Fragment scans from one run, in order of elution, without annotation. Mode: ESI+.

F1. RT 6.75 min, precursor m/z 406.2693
       m/z  Rel. Int.
=====================
  406.2683        100
  170.0504         26
  228.9833         19
  152.0403         19
   95.0896         15
  133.0706         14
  133.0912         13
  300.2622         13
  330.1192         13
  238.1085         12
  136.9372         12
  293.1443         12
  155.0497         12
  109.1023         12
  107.0892         12
  148.0845         12
  157.0640         11
  165.0582         11
  244.9610         11
  295.0969         11
  307.1872         11
   62.0105         11
  289.1790         11
  169.0320         11
  170.0341         11
  171.1251         11
  346.9803         11
  162.1188         11

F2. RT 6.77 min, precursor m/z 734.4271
       m/z  Rel. Int.
=====================
  734.4267        100
  683.4538         30
  683.9532         22
  684.4564         11
  732.4349         10
  732.1018          6
  732.7784          6
  684.9563          5
  731.4254          4
  731.9240          4
  247.2234          3
  685.4568          3
  688.3954          3
  563.5418          3
  698.4560          2
  144.0844          2
  674.4487          2
  674.9404          2
  691.4365          2
  199.1103          2
  451.2535          2
  668.8929          2
   89.0650          2
  688.0749          2
  698.7820          2
  177.1214          2
  188.1164          2
  133.0946          1

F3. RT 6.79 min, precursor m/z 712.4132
       m/z  Rel. Int.
=====================
  712.4127        100
  661.9398         24
  661.4390         18
  662.4423         10
  683.7870          4
  709.9005          4
  683.4483          4
  662.9456          3
  652.9312          3
  247.2211          3
  133.0929          3
  177.1271          3
  709.4013          2
  710.4050          2
  277.1109          2
  688.7359          2
  684.1201          2
  451.2625          2
  144.0859          2
  495.2819          2
  407.2305          2
   89.0658          2
  333.2340          1
  188.1161          1
  121.0740          1
  683.1534          1
  199.1107          1
  646.3670          1

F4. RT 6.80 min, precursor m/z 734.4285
       m/z  Rel. Int.
=====================
  734.4265        100
  683.9556         32
  683.4543         29
  684.4527         17
  731.4213          8
  732.4357          7
  732.7750          4
  732.1019          4
  684.9601          4
  731.9236          3
  121.0730          3
  685.4576          3
  419.2490          3
  133.0960          2
  495.2919          2
  144.0887          2
  291.2551          2
  122.0730          2
  177.1222          2
   87.0494          2
  207.0685          2
  407.2314          2
  691.9375          2
  287.1633          2
  674.9513          1
  698.4570          1
  251.0967          1
  515.2726          1

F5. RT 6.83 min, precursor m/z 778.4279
       m/z  Rel. Int.
=====================
  778.4274        100
  727.4553         21
  727.9570         19
  728.4576          9
  291.2435          3
  718.9453          3
  728.9510          3
  212.1102          3
  712.3845          3
  461.3494          3
  729.4681          3
  195.0055          2
  300.2631          2
  736.4443          2
  271.2434          2
  515.2524          2
  775.4790          2
  394.2649          2
  407.2227          2
  166.0928          2
  188.1147          2
  494.2581          2
  743.1302          2
  776.9179          2
  775.9025          2
  147.0966          2
  363.1879          2
  509.2370          2

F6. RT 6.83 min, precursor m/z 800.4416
       m/z  Rel. Int.
=====================
  800.4422        100
  749.4703         52
  513.2553         27
  749.9726         20
  515.2504         19
  750.4730         14
  514.2503          8
  461.3488          7
  735.3925          6
  750.9760          5
  219.1315          4
  133.0906          4
  797.4518          4
  433.2346          4
  798.4208          4
  734.3995          4
  509.2301          3
  132.1068          3
  741.4808          3
  481.2736          3
  423.2084          3
  481.1982          3
  625.2536          3
  198.9819          3
  516.2623          3
  438.2003          3
  175.1260          3
  550.6202          3

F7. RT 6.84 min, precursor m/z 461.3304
       m/z  Rel. Int.
=====================
  461.3298        100
  194.0768         11
  211.1041          5
  193.0916          3
  150.0902          2
  209.1244          1
  458.2805          1
  195.0821          1
  151.0850          1
  195.1168          1
  136.9301          1
  316.1201          1
  423.3318          1
  227.1208          1
  323.3251          1
  361.1530          1
  459.3120          1
  155.0108          1
  314.2073          1
  443.3312          1
  265.1090          1
  349.2060          1
  409.6542          1
  167.0082          1
  179.9724          1
  182.0629          1
  172.1206          1
  173.8148          1

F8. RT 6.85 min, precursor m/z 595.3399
       m/z  Rel. Int.
=====================
  595.3411        100
  565.9880         21
  144.0778         16
  133.0844         15
  121.0646         13
  233.0640         12
  407.2007         11
  177.1120         10
  271.2255         10
  593.3545          9
  451.2259          8
  291.2276          8
  566.3267          7
  551.3024          7
  566.9896          7
  247.2033          7
  566.3870          7
  244.9469          6
  315.1771          6
  287.1397          6
  566.6522          6
  495.2499          6
  419.2242          6
  135.0815          5
  147.0777          5

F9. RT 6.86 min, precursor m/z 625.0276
       m/z  Rel. Int.
=====================
  622.0226        100
  625.0255         42
  623.0247         33
  539.9996         20
  299.2544         13
  595.3441          7
  393.9669          6
  558.0128          6
  475.9856          5
  477.9862          5
  595.6746          5
  247.2022          5
  495.2516          4
  540.9989          4
  455.9848          4
  451.2220          4
  331.9490          4
  596.3314          4
  573.3397          3
   89.0578          3
  177.1122          3

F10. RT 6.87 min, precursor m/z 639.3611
       m/z  Rel. Int.
=====================
  639.3580        100
  451.2200          6
  133.0833          6
  177.1089          6
  144.0753          5
  407.1934          5
   89.0567          5
  247.2006          5
  495.2426          4
  313.2665          4
  637.6856          4
  121.0624          4
  595.3350          4
  637.3568          3
  291.2228          3
  610.0112          3
  610.3414          3
  610.6650          2
  147.0759          2
  595.6684          2
  363.1678          2
  611.0048          2
  166.0837          2
  155.0061          2
  271.1430          2
  613.3250          2

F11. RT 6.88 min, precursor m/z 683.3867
       m/z  Rel. Int.
=====================
  683.3854        100
  133.0835          9
  639.3600          6
  639.6930          5
  177.1095          5
  247.2002          5
  144.0739          5
  451.2226          5
  407.1930          4
  681.7025          4
   89.0566          4
  166.0873          4
  495.2463          4
  452.2207          4
  291.2240          4
  121.0616          3
  199.0866          3
  681.3909          3
  221.1360          2
  419.2160          2
  363.1695          2
  210.1148          2
  135.0854          2
  655.0159          2
  654.3732          2
  640.0201          2
  141.0498          2
  149.0932          2

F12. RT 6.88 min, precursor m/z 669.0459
       m/z  Rel. Int.
=====================
  669.0431        100
  133.0824          6
  247.1981          6
  451.2222          5
   89.0566          4
  495.2445          4
  177.1083          4
  407.1907          4
  625.0094          4
  166.0872          4
  188.0987          4
  667.3699          3
  144.0750          3
  121.0608          3
  331.1665          3
  165.0863          3
  539.2747          2
  210.1107          2
  624.6836          2
  375.1906          2
  666.6995          2
  639.3484          2
  243.1162          2
  271.1442          2
  452.2249          2
  199.0903          2
  640.3455          2
  630.8546          2

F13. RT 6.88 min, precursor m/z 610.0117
       m/z  Rel. Int.
=====================
  610.0084        100
  133.0824          8
  177.1076          6
  451.2186          6
  608.3391          5
  495.2454          5
  291.2253          5
  407.1947          5
  121.0630          5
  144.0741          4
   89.0582          4
  247.1998          4
  607.9990          4
  285.2358          3
  221.1339          3
  102.0640          3
  147.0775          3
  539.2732          2
  569.2966          2
  271.1424          2
  363.1669          2
  124.0794          2
  496.2448          2
  565.9891          2
  580.9920          2
  248.2044          2
  320.2451          2
  452.2212          2

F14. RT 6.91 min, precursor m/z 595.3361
       m/z  Rel. Int.
=====================
  595.3322        100
  133.0833          8
  247.1995          6
  593.3290          5
  593.6624          5
  407.1948          5
  177.1077          4
  451.2202          4
  495.2444          3
  144.0728          3
   89.0570          3
  121.0618          2
  271.1451          2
  199.0898          2
  363.1687          2
  147.0752          2
  287.1392          2
  102.0635          2
  452.2233          2
  124.0766          2
  551.2974          2
   87.0410          2
  188.0986          2
  463.2396          2
  221.1324          2
  165.0872          1
  408.2001          1

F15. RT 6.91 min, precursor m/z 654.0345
       m/z  Rel. Int.
=====================
  654.0331        100
  133.0837          9
  610.0015          7
  407.1948          6
  652.0239          6
  327.2841          5
  610.6760          5
  177.1074          5
  451.2158          4
  652.3617          4
   89.0560          4
  291.2255          4
  166.0860          4
  610.3405          4
  144.0736          3
  146.0911          3
  495.2460          3
  247.1990          3
  287.1382          3
  625.3380          3
  124.0801          3
  539.2624          3
  248.2036          3
  616.1673          3
  121.0618          3
  639.3343          2
  149.0901          2
  481.2485          2

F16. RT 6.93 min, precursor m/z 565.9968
       m/z  Rel. Int.
=====================
  565.9934        100
  564.3237          8
  121.0641          7
  451.2284          6
  133.0849          6
   89.0585          5
  407.2008          5
  102.0660          5
  563.9888          5
  177.1127          3
  247.2045          3
  495.2533          3
  291.2312          3
  363.1762          2
  539.2798          2
  144.0760          2
  111.0410          2
  287.1444          2
  551.3027          2
  188.1036          2
  452.2306          2
  271.1514          2
  277.0945          2
  408.2046          2

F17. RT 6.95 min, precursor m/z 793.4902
       m/z  Rel. Int.
=====================
  793.4893        100
  247.2095          4
  133.0886          4
  291.2371          3
  727.4447          2
  177.1153          2
  451.2390          2
  727.9474          2
   89.0613          2
  144.0790          1
  791.5071          1
  166.0938          1
  407.2128          1
  188.1063          1
  102.0691          1
  728.4516          1
  248.2115          1
  121.0671          1
  495.2636          1
  193.1246          1
  135.0856          1
  292.2379          1
  790.9923          1
  210.1224          1
  221.1443          1
  147.0846          1
  311.7117          1
  790.4886          1

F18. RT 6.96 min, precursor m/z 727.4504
       m/z  Rel. Int.
=====================
  727.4493        100
  133.0885          3
  247.2105          2
  291.2373          2
  177.1155          2
  121.0666          1
   89.0608          1
  102.0686          1
  147.0834          1
  166.0935          1
  495.2656          1
  407.2115          1
  144.0794          1
  451.2386          1
  124.0837          1
  724.9418          1
  724.4360          1
  248.2139          1
  539.2961          1

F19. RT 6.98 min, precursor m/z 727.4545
       m/z  Rel. Int.
=====================
  727.4536        100
  133.0901          3
  247.2119          3
  177.1182          1
  451.2397          1
   89.0611          1
  407.2125          1
  144.0809          1
  291.2397          1
  121.0672          1
  661.9169          1
  147.0846          1
  166.0938          1
  124.0817          1
  661.4132          1
  188.1081          1
  165.0952          1
  725.4567          1
  495.2687          1
  463.2599          1
  724.4431          1
  724.9450          1
  102.0706          1
  210.1233          1
  155.1031          1
  363.1860          1

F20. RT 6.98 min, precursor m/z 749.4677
       m/z  Rel. Int.
=====================
  749.4669        100
  177.1167          3
  133.0894          3
  247.2108          3
  683.4211          2
  121.0665          2
  683.9240          2
   89.0610          1
  166.0944          1
  144.0816          1
  407.2138          1
  291.2384          1
  451.2429          1
  124.0849          1
  147.0832          1
  495.2680          1
  221.1444          1
  684.4319          1
  149.1012          1
  248.2145          1
  155.1013          1
  102.0688          1
  165.0943          1
  188.1094          1
  146.0975          1
  639.3735          1
  210.1250          1
  747.4611          1

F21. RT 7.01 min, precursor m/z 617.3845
       m/z  Rel. Int.
=====================
  617.3838        100
  291.2379          2
  177.1154          2
  247.2116          2
  451.2383          2
  133.0888          2
  574.3298          1
  121.0685          1
  614.8835          1
  124.0828          1
  102.0694          1
  615.3853          1
   89.0609          1
  495.2680          1
  165.0944          1
  331.1822          1
  337.1126          1
  161.1010          1
  271.1593          1
  574.8190          1
  575.3205          1
  540.0157          1
  452.2401          1
  147.0847          1
  248.2165          1
  407.2151          1
  166.0934          1
  554.3104          1

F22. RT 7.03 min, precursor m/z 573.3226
       m/z  Rel. Int.
=====================
  573.3207        100
  133.0797          4
  495.2397          2
  121.0608          2
  407.1894          2
  247.1964          2
  291.2210          2
  287.1360          2
  146.0891          2
  570.3223          2
  451.2136          2
  301.1295          1
  353.1750          1
  147.0754          1
   89.0550          1
  408.1868          1
  144.0723          1
  297.2315          1
  177.1066          1
  271.1483          1
  570.6400          1
  124.0789          1
  391.1740          1
  463.7420          1
  233.0653          1
  427.1981          1
  524.2477          1
  155.0674          1

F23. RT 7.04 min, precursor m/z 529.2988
       m/z  Rel. Int.
=====================
  529.2964        100
  407.1873          6
  133.0809          5
  301.1310          5
  437.1889          4
  198.9678          4
  527.2867          4
  287.1382          3
  177.1063          3
  247.1976          3
  302.1363          3
  121.0611          3
  486.2408          3
   89.0553          3
  452.2094          2
  507.2823          2
  363.1617          2
  243.1100          2
  165.0844          2
  149.0907          2
  175.1023          2
  495.2383          2
  216.0816          2

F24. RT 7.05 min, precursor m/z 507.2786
       m/z  Rel. Int.
=====================
  507.2825        100
  194.9940         19
  313.2596         14
  121.0577          7
  176.9840          7
   89.0584          5
  331.1579          5
  111.0362          5
  287.1268          5
  271.1414          4
  215.0791          4
  407.1822          4
  451.2059          4
  177.1041          4
  504.7742          4
  102.0623          4
  109.0959          4
  171.0549          3
  177.1207          3
  269.0284          3
  133.0822          3
  155.0602          3
  415.2057          3
  363.1556          3
   93.0638          3
  183.0924          3
  408.1910          3
  233.0560          3

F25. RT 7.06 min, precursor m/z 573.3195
       m/z  Rel. Int.
=====================
  573.3180        100
  247.1932          5
  133.0807          5
  571.3107          4
  570.6403          4
  165.0854          3
  551.2901          3
  102.0623          3
  121.0619          3
  451.2076          3
  297.2303          3
  301.1253          2
  495.2352          2
  177.1056          2
  507.2778          2
  570.9327          2
  570.9755          2
  293.1987          2
  291.2188          2
  407.1880          2
  570.3221          2
  163.1048          2
  552.2991          2
  463.2396          2
  229.0952          2
  287.1323          2
   89.0554          2
  551.6320          1

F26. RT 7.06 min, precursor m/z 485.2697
       m/z  Rel. Int.
=====================
  485.2693        100
  313.2602         83
  314.2647         34
  155.0043         19
   97.0959         13
  451.2090         11
   98.9802         11
  225.0546          9
  121.0587          9
  151.1373          9
  133.0796          9
  173.0125          8
  482.2731          7
   89.0557          7
  303.1226          7
  199.0876          6
  407.1942          6
  177.1073          6
  183.0993          6
  145.1180          5
  419.2091          5
  165.0846          5
  109.0964          5
  248.2019          5
  331.1536          5
  353.1774          5
  363.1577          5
  217.0890          5

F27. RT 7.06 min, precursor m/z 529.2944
       m/z  Rel. Int.
=====================
  529.2925        100
  437.1819          9
  121.0608          9
  177.1068          6
  301.1273          6
  527.2844          6
  451.2120          4
  247.1944          4
  375.1743          4
  263.0356          4
  133.0774          4
  102.0613          3
  419.2088          3
  331.1607          3
  391.1735          3
  199.0863          3
  120.0762          3
  438.1779          3
  495.2436          3
   89.0565          3
  407.1875          3
  507.2711          3
   91.0489          3
  229.0910          3
  189.0438          3
  277.0916          3
  471.7480          3
  251.0693          3

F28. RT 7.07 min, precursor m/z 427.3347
       m/z  Rel. Int.
=====================
  324.3122        100
  112.0706         59
  189.1148         32
  325.3159         26
  172.0898         16
  129.0960         12
  112.9951          8
  126.0858          7
  130.0801          6
   95.0825          5
  368.2992          5
  313.2582          5
  154.0798          4
  190.1209          4
  113.0750          3

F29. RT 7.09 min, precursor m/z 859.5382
       m/z  Rel. Int.
=====================
  859.5386        100
  793.9670          2
  727.4605          1
  299.2564          1
  120.0833          1
  177.1148          1
  233.1704          1
  133.0851          1
  451.2277          1
  479.2779          1
  407.2088          1
  178.1100          1
  856.5822          1
  232.1467          1
  188.1026          1
  102.0654          1
  285.2448          1
  161.1361          1
  303.1472          1
  144.0853          1
  378.2385          1
  688.8049          1
  437.2106          1
  600.1373          1
  855.9808          1
  129.1053          1
  220.9409          1
  676.9038          1

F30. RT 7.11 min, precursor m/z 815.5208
       m/z  Rel. Int.
=====================
  815.5220        100
  133.0878          2
  513.2383          2
  778.4793          1
  166.0988          1
  144.0766          1
  749.4501          1
  292.2503          1
  291.2351          1
  175.1003          1
  771.4671          1
  173.1303          1
  805.5242          1
  813.5272          1
  247.2054          1
  299.2595          1
  296.1203          1
  112.0457          1
  813.8031          1
  198.9695          1
  516.2372          1
  813.7487          1
  136.0800          1
  363.1756          1
  148.0852          1
  626.3615          1
   87.0460          1
   89.0653          1

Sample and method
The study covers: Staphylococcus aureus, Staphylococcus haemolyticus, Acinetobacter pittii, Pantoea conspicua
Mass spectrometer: maXis
Preparation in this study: 50% MeOH extraction of bacterial isolates; C18 reversed-phase UHPLC, Bruker maXis Impact QTOF, positive mode LC-MS/MS, 5 uL injection.
Run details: extract: 50% methanol; material: bacterial isolate extract; method: C18 reversed phase, positive mode, maXis Impact
Dataset: Metabolome vs Metagenome Project
